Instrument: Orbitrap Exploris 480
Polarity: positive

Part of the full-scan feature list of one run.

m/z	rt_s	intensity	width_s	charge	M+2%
353.326	13	5.0e5	9	-	-
385.178	13	2.8e5	9	-	-
381.383	13	2.7e5	4	-	-
378.218	13	2.1e5	9	-	-
375.248	14	1.3e6	9	-	-
399.269	14	1.1e6	9	-	-
356.288	14	8.2e5	9	-	-
365.157	14	4.9e5	9	-	-
351.250	14	4.6e5	9	-	-
388.254	14	3.3e5	9	-	-
367.376	14	3.2e5	9	-	-
385.346	14	2.7e5	9	-	-
397.382	14	2.1e5	9	-	-
397.368	14	2.0e5	9	-	-
382.258	14	2.0e5	5	-	-
373.003	14	1.6e5	9	-	-
351.288	14	1.5e5	9	-	-
353.228	15	1.3e6	3	-	-
381.227	15	3.8e5	9	-	-
389.251	15	3.8e5	9	-	-
375.199	15	3.1e5	9	-	-
360.839	15	2.9e5	9	-	-
390.276	15	1.8e5	9	-	-
369.201	15	1.7e5	8	-	-
384.307	15	2.4e6	9	-	-
381.374	15	3.7e5	9	-	-
374.363	15	3.2e5	9	-	-
369.123	15	2.8e5	9	-	-
353.243	16	3.0e6	9	-	-
352.321	16	1.0e6	9	-	-
361.195	16	4.8e5	9	-	-
393.259	16	4.7e5	9	-	-
363.310	16	4.5e5	9	-	-
381.199	16	3.7e5	9	-	-
375.307	16	2.9e5	9	-	-
370.341	16	2.9e5	8	-	-
387.276	16	2.1e5	9	-	-
359.278	16	2.1e5	9	-	-
383.367	16	1.8e5	9	-	-
386.399	16	1.8e5	9	-	-
391.342	16	1.7e5	9	-	-
385.332	16	1.6e5	8	-	-
355.234	16	1.5e5	9	-	-
371.328	17	6.4e5	9	-	-
388.341	17	2.7e5	9	-	-
391.317	17	2.4e5	9	-	-
371.279	17	2.0e5	9	-	-
357.148	17	2.0e5	9	-	-
372.311	17	1.7e5	4	-	-
351.179	17	1.6e5	7	-	-
369.351	17	3.9e7	9	-	-
381.338	17	1.9e6	9	1	-
353.303	17	1.5e6	9	1	-
381.356	17	5.9e5	9	-	-
355.152	17	4.8e5	9	-	-
388.355	17	4.2e5	9	-	-
371.101	17	3.3e5	9	-	-
386.274	17	3.2e5	9	-	-
359.353	17	1.9e5	8	-	-
361.366	17	1.8e5	9	-	-
379.282	18	7.6e6	9	-	-
367.282	18	1.9e6	9	-	-
385.293	18	1.7e6	9	-	-
356.275	18	1.3e6	9	-	-
358.307	18	1.2e6	9	-	-
374.303	18	1.1e6	9	-	-
361.220	18	1.1e6	9	-	-
398.295	18	9.8e5	9	-	-
372.243	18	7.8e5	9	-	-
350.243	18	6.8e5	9	-	-
391.361	18	4.4e5	9	-	-
358.228	18	4.1e5	9	-	-
366.327	18	4.0e5	9	-	-
361.181	18	2.5e5	9	-	-
390.322	18	2.4e5	9	-	-
371.314	18	2.4e5	9	-	-
350.317	18	2.2e5	9	-	-
357.240	18	2.1e5	9	-	-
375.274	18	1.9e5	8	-	-
370.266	18	1.8e5	9	-	-
363.199	19	9.1e5	9	1	-
383.142	19	5.8e5	9	-	-
366.298	19	2.2e5	9	-	-
396.420	19	2.0e5	9	-	-
350.165	19	1.9e5	9	-	-
376.962	19	1.8e5	9	-	-
362.280	19	1.6e5	6	-	-
350.187	19	1.5e5	7	-	-
353.295	20	2.6e6	9	-	-
389.291	20	1.8e6	9	-	-
377.214	20	1.4e6	9	-	-
360.361	20	8.1e5	9	-	-
353.310	20	7.1e5	9	-	-
353.319	20	4.9e5	9	-	-
393.209	20	4.6e5	9	-	-
353.196	20	3.7e5	5	-	-
373.295	20	3.6e5	9	-	-
350.304	20	3.3e5	9	-	-
387.193	20	2.6e5	9	-	-
358.981	20	1.8e5	9	-	-
351.022	20	2.8e5	9	-	-
375.173	20	2.7e5	9	-	-
399.178	20	2.6e5	9	-	-
395.258	20	2.6e5	3	-	-
394.367	20	2.4e5	9	-	-
353.092	20	2.1e5	9	-	-
381.297	21	6.1e8	9	-	-
371.358	21	1.7e6	9	-	-
367.246	21	1.4e6	9	1	-
369.337	21	1.3e6	9	-	-
383.202	21	5.4e5	9	-	-
376.227	21	5.1e5	9	-	-
368.285	21	4.5e5	9	-	-
372.259	21	4.2e5	9	-	-
359.285	21	4.0e5	9	-	-
392.288	21	3.6e5	9	-	-
366.109	21	2.8e5	9	-	-
383.182	21	1.8e5	9	-	-
391.245	21	1.7e5	9	-	-
533.345	43	5.9e5	9	-	-
547.432	43	4.1e5	9	1	-
509.343	43	2.7e5	9	-	-
524.603	43	2.5e5	9	-	-
522.528	44	4.2e5	9	-	-
519.942	44	3.6e5	9	-	-
546.165	44	1.5e5	9	1	-
531.152	44	1.5e5	9	-	-
536.546	44	5.0e5	9	-	-
502.375	44	4.9e5	9	-	-
513.355	44	4.6e5	9	-	-
511.274	44	4.1e5	9	1	-
549.447	44	3.1e5	9	-	-
505.890	44	2.9e5	9	-	-
541.496	44	2.5e5	9	-	-
537.535	45	1.6e7	9	-	-
538.881	45	3.1e6	9	-	-
527.300	45	6.6e5	9	1	-
508.441	45	3.9e5	9	-	-
519.868	45	3.7e5	9	-	-
515.480	45	2.8e5	9	-	-
508.405	45	2.7e5	9	-	-
526.483	45	2.3e5	9	-	-
521.336	45	2.1e5	9	-	-
517.496	45	1.8e5	9	-	-
547.056	45	1.5e5	9	-	-
510.282	46	8.4e5	9	-	-
534.532	46	6.9e5	9	-	-
505.498	46	6.4e5	9	1	-
519.381	46	4.9e5	9	-	-
506.426	46	2.2e5	9	-	-
523.225	46	2.2e5	9	1	-
535.544	47	1.1e6	9	-	-
508.210	47	4.9e5	9	1	-
545.304	47	4.7e5	9	-	-
530.192	47	4.3e5	9	3	-
524.451	47	4.3e5	9	-	-
525.288	47	2.8e5	9	-	-
545.344	47	2.7e5	9	-	-
534.348	47	2.5e5	9	-	-
529.373	47	1.9e5	9	-	-
502.215	47	1.5e5	9	-	-
539.541	47	1.2e6	9	-	-
512.504	47	1.0e6	9	1	-
537.578	47	9.6e5	9	-	-
512.416	47	8.6e5	9	-	-
529.351	47	4.4e5	9	-	-
541.537	47	3.8e5	9	1	-
517.273	47	3.7e5	9	-	-
541.262	47	3.6e5	9	1	-
517.350	47	2.0e5	9	-	-
514.416	47	1.8e5	9	-	-
531.194	47	1.6e5	9	-	-
543.440	47	1.6e5	9	-	-
509.279	48	2.5e6	9	-	-
501.375	48	5.5e5	9	-	-
520.442	48	3.7e5	9	-	-
509.505	48	3.1e5	9	-	-
528.269	48	1.7e5	9	-	-
511.396	48	1.7e5	9	-	-
521.104	48	1.5e5	9	3	-
523.934	48	1.5e5	9	-	-
533.884	49	3.5e6	9	-	-
535.883	49	3.3e6	9	1	-
538.492	49	2.0e6	9	-	-
522.459	49	1.4e6	9	-	-
510.460	49	1.0e6	9	1	-
531.513	49	5.1e5	9	1	-
546.457	49	3.5e5	9	-	-
545.491	49	2.6e5	9	1	-
545.400	49	2.4e5	9	-	-
501.856	49	1.9e5	9	-	-
537.341	49	1.7e5	9	-	-
525.454	49	1.6e5	9	-	-
516.482	49	1.5e5	9	-	-
537.878	49	1.6e7	9	-	-
535.472	49	3.3e6	9	1	-
533.529	49	1.8e6	9	-	-
507.440	49	1.2e6	9	-	-
539.882	49	7.9e5	9	1	-
507.403	49	7.0e5	9	-	-
521.530	49	6.4e5	9	-	-
505.424	49	5.7e5	9	-	-
525.478	49	5.7e5	9	-	-
513.412	49	5.6e5	9	-	-
527.480	49	4.2e5	9	-	-
524.540	49	3.8e5	9	1	-
501.246	49	3.3e5	9	1	-
501.465	49	3.1e5	9	-	-
531.407	49	2.9e5	9	1	-
549.560	49	2.8e5	9	-	-
525.375	49	2.8e5	9	-	-
537.285	49	2.7e5	9	-	-
512.246	49	2.5e5	9	-	-
523.863	49	2.5e5	9	1	-
530.499	49	2.2e5	9	-	-
531.438	49	2.1e5	9	-	-
515.443	49	2.0e5	9	-	-
503.376	49	1.7e5	9	-	-
536.165	49	1.6e5	9	-	-
517.374	50	9.0e6	9	1	-
523.472	50	8.1e6	9	-	-
538.538	50	5.7e6	9	-	-
522.597	50	3.0e6	9	-	-
508.545	50	1.7e6	9	1	9
535.433	50	1.7e6	9	1	-
538.397	50	9.5e5	9	-	-
515.412	50	8.8e5	9	1	-
531.485	50	6.2e5	9	1	-
503.204	50	5.2e5	9	1	-
547.544	50	4.2e5	9	1	-
525.251	50	3.9e5	9	1	34
508.517	50	3.6e5	9	-	-
511.360	50	3.6e5	9	-	-
503.329	50	3.6e5	9	-	-
505.328	50	3.3e5	9	-	-
543.511	50	3.3e5	9	-	-
540.447	50	3.2e5	9	1	-
520.511	50	3.0e5	9	-	-
508.331	50	2.5e5	9	-	-
503.481	50	2.1e5	9	-	-
505.388	50	2.0e5	9	-	-
514.357	50	1.8e5	9	-	-
540.390	50	1.8e5	9	2	-
507.366	50	1.6e5	9	-	-
534.420	50	1.5e5	9	-	-
537.488	51	5.2e6	9	-	-
521.456	51	3.7e6	9	-	-
546.400	51	6.2e5	9	-	-
532.439	51	5.1e5	9	-	-
539.497	51	4.2e5	9	1	-
534.457	51	3.9e5	9	-	-
522.225	51	3.8e5	9	3	-
519.403	51	3.5e5	9	1	-
508.580	51	2.9e5	9	1	-
526.431	51	2.5e5	9	-	-
539.391	51	2.3e5	9	-	-
538.918	51	2.3e5	9	-	-
531.386	51	2.1e5	9	-	-
557.441	55	2.7e5	9	-	-
568.477	55	2.7e5	9	-	-
560.869	56	4.5e5	8	1	36
573.449	56	1.5e5	9	-	-
551.894	57	3.0e5	9	-	-
565.910	57	2.8e5	9	1	-
558.405	57	2.4e5	9	-	-
553.461	57	2.0e5	9	-	-
574.436	57	1.8e5	9	-	-
593.942	57	1.8e5	9	-	-
589.591	57	1.4e5	9	1	-
599.502	58	2.9e5	9	-	-
550.448	58	2.0e5	9	-	-
557.491	58	1.4e5	9	-	-
552.374	59	1.5e6	9	1	-
576.504	59	6.6e5	9	-	-
564.506	59	4.7e5	9	-	-
571.505	59	2.3e5	9	-	-
562.563	59	2.1e5	9	-	-
563.463	59	2.2e6	9	-	-
565.521	59	9.8e5	9	-	-
561.448	59	8.8e5	9	1	-
559.292	59	5.2e5	9	-	-
557.527	59	4.0e5	9	1	-
580.233	59	2.5e5	9	-	-
568.566	59	2.4e5	9	-	-
569.314	59	1.7e5	9	-	-
565.600	59	1.6e5	9	1	-
554.340	59	1.6e5	9	-	-
560.520	60	5.4e6	9	1	-
566.569	60	2.7e6	9	-	-
561.487	60	5.2e5	9	-	-
578.482	60	2.9e5	9	-	-
561.398	60	2.9e5	9	1	-
583.542	60	2.5e5	9	1	-
586.540	60	2.2e5	9	-	-
558.558	60	1.9e5	9	-	-
581.543	60	1.9e5	9	1	-
569.383	60	1.9e5	9	-	-
570.442	60	1.8e5	9	-	-
551.328	61	1.2e7	9	1	-
587.548	61	7.6e6	9	-	-
552.507	61	3.7e6	9	-	-
579.534	61	2.9e6	9	-	-
586.437	61	1.4e6	9	-	-
563.503	61	1.2e6	9	-	-
599.389	61	3.7e5	9	-	-
575.284	61	3.4e5	9	1	-
590.483	61	3.4e5	9	-	-
567.305	61	2.2e5	9	-	-
559.471	61	2.1e5	9	-	-
591.531	61	1.7e5	9	-	-
585.558	61	1.7e5	9	1	-
571.543	61	1.6e5	9	-	-
588.468	61	1.6e5	9	-	-
623.368	63	1.2e6	9	-	-
622.537	63	4.8e5	9	-	-
644.595	63	4.5e5	9	-	-
603.460	63	4.3e5	9	-	-
628.498	63	3.7e5	9	-	-
613.510	63	3.5e5	9	-	-
632.243	63	3.3e5	9	-	-
636.599	63	2.7e5	9	-	-
636.630	63	2.3e5	9	-	-
627.604	63	2.2e5	9	-	-
630.319	63	2.0e5	9	-	-
630.586	63	1.9e5	9	-	-
623.496	63	1.8e5	9	-	-
627.492	63	1.7e5	9	-	-
605.866	63	1.6e5	6	-	-
607.468	64	2.8e6	9	-	-
606.552	64	2.0e6	9	-	-
619.881	64	8.9e5	9	-	-
634.509	64	7.8e5	9	-	-
640.585	64	6.3e5	9	1	-
624.628	64	5.9e5	9	-	-
647.386	64	5.3e5	9	-	-
602.216	64	4.5e5	9	-	-
637.476	64	4.5e5	9	-	-
606.477	64	3.6e5	9	-	-
627.569	64	3.4e5	9	-	-
618.586	64	2.5e5	9	-	-
642.305	64	2.4e5	9	-	-
630.481	64	2.1e5	9	-	-
618.225	64	1.9e5	9	-	-
625.370	64	1.9e5	3	-	-
616.889	64	1.6e5	6	-	-
644.257	64	1.5e5	5	-	-
612.553	64	1.5e6	9	-	-
639.495	64	1.2e6	9	-	-
611.356	64	7.6e5	9	1	-
603.207	64	6.3e5	9	-	-
645.500	64	5.0e5	9	1	-
617.544	64	4.4e5	9	-	-
606.405	64	3.7e5	9	-	-
602.482	64	3.5e5	9	-	-
649.308	64	2.3e5	9	-	-
643.564	64	2.3e5	9	-	-
620.842	64	2.0e5	9	-	-
645.217	64	1.9e5	9	-	-
626.426	64	1.7e5	7	-	-
611.499	64	1.7e5	6	-	-
648.838	64	1.6e5	4	-	-
634.455	65	1.3e6	9	1	15
630.246	65	6.0e5	9	-	-
634.541	65	5.2e5	9	-	-
625.588	65	3.4e5	9	1	-
609.559	65	3.2e5	9	-	-
608.523	65	2.5e5	9	-	-
635.368	65	2.4e5	9	-	-
609.637	65	2.1e5	9	-	-
622.583	65	1.9e5	9	-	-
602.556	65	1.9e5	9	-	-
639.573	65	1.8e5	9	-	-
634.614	65	1.8e5	9	-	-
607.262	66	3.8e6	9	1	-
601.212	66	1.4e6	9	-	-
637.504	66	4.9e5	9	-	-
621.277	66	4.5e5	9	1	-
630.618	66	4.3e5	9	-	-
623.525	66	3.8e5	9	-	-
616.183	66	2.4e5	9	-	-
620.598	66	2.3e5	9	-	-
646.650	66	1.7e5	9	-	-
635.148	66	1.6e5	9	2	-
612.322	66	1.5e5	7	-	-
631.489	67	1.2e6	9	-	-
605.474	67	8.9e5	9	-	-
606.618	67	6.9e5	9	-	-
644.530	67	6.3e5	9	-	-
629.509	67	5.8e5	9	1	-
610.260	67	5.5e5	9	1	-
620.437	67	3.6e5	9	-	-
600.555	67	3.4e5	9	-	-
642.871	67	2.8e5	9	-	-
637.589	67	2.7e5	9	-	-
632.422	67	2.7e5	9	-	-
637.391	67	2.2e5	9	-	-
620.564	67	2.2e5	9	-	-
605.450	67	2.0e5	9	-	-
622.650	67	1.9e5	9	-	-
649.428	67	1.8e5	6	-	-
